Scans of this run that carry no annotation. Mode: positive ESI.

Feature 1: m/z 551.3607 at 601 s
above 30% of base peak: m/z 551.3525
10-30%: m/z 360.7655 497.8475 369.9674 136.0140 155.0672 480.9376 530.9835
below 10%: m/z 199.1005 218.0775 396.2335 549.3783 549.4576 487.2521 511.7803 449.1618 306.8571 282.9556 302.8992 323.1927 345.0603 303.1382

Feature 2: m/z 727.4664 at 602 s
above 30% of base peak: m/z 727.4581
below 10%: m/z 641.3570 224.9702 129.0566 135.0016 490.9005 559.1756 345.2009 274.1308 127.0318 622.4698 642.3381 259.1135 365.1410 350.0283 422.2954 579.2116 672.4366 299.1942 370.2700 433.1949 326.2195

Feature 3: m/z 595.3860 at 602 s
above 30% of base peak: m/z 595.3790
10-30%: m/z 327.2298
below 10%: m/z 323.2003 347.1671 432.8300 201.0656 215.0859 228.1394 244.1160 328.2263 380.1346 381.1208 419.1726 452.9067 570.1565 580.6398 364.9699 168.0775 262.1068 543.2570 127.0408 511.3034

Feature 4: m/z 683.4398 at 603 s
above 30% of base peak: m/z 683.4326
below 10%: m/z 327.2328 365.1333 320.1514 343.2328 262.1035 592.7371 243.1157 674.5334 328.2318 141.0500 645.0646 333.2119 377.2609 372.7210 340.1904 463.2442 465.7877 597.3282 644.0139 680.8541 287.1455

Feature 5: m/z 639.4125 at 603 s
above 30% of base peak: m/z 639.4068
10-30%: m/z 327.2282
below 10%: m/z 553.3004 328.2305 271.1437 337.1071 339.1912 486.1542 554.0014 457.1859 199.1073 579.1732 582.4010 171.0629 288.1477 471.1289 214.1251 215.0872 622.3605 463.8440 585.7244 243.1191

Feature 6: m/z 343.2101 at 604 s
above 30% of base peak: m/z 343.2088 105.0335 341.2058
10-30%: m/z 296.0971 270.1974 324.2204 333.2191 273.1365 231.1855 181.0997 280.9406 291.9475 170.1141 301.1353 252.9570 303.2007 163.0724 223.0994 334.2371 307.2652 311.2234 302.1896

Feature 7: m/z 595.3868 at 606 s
above 30% of base peak: m/z 595.3799
below 10%: m/z 509.2704 510.2688 327.2322 243.1215 414.2407 155.0669 525.3353 183.0656 183.1033 349.7826 199.1568 554.1547 200.0988 381.3423 288.8952 523.2745 542.3344 552.3072 216.8802 331.1691 171.0655

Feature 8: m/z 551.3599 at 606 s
above 30% of base peak: m/z 551.3518
below 10%: m/z 465.2467 199.0893 296.9094 466.2425 171.0640 185.0880 141.0571 425.2091 332.8561 130.0531 489.7988 250.1856 142.0540 233.0928 341.2154 355.2042 409.1286 327.2395 547.1371 226.9446 244.1287

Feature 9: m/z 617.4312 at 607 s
above 30% of base peak: m/z 540.0070 475.9938 477.9870 393.9724 455.9786 327.2320 247.2018 328.2307 341.1994 415.9713 329.9517 558.0196 445.2312 133.0841 287.9491 221.1449 527.6642 175.0976 306.1224 254.9138 291.2313 540.8159

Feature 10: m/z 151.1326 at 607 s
above 30% of base peak: m/z 135.1044 134.0963
10-30%: m/z 151.1296 136.1064
below 10%: m/z 120.0812 121.0812

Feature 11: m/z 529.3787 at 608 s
above 30% of base peak: m/z 526.3777
10-30%: m/z 184.0734 527.3806 186.0784 185.0771 508.3551 124.9966 165.0954 121.0718 403.2313
below 10%: m/z 525.3831 500.8943 193.1172 382.0423 285.1024 366.0011 523.4532 211.1362 104.1033 106.1112 258.1097 481.2479

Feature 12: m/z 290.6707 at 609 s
above 30% of base peak: m/z 282.1663 112.9915 281.7486 204.8962 286.0138 244.7384 136.9361 216.9740 287.1354 185.0718 214.9385 273.1583 106.0764 192.9513 231.9943 121.0193 183.9823 121.1069 163.1144 233.0200 259.1094 271.2356

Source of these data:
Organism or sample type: Veillonella sp. 6127
MS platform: maXis
Material: biofilm extract
Title: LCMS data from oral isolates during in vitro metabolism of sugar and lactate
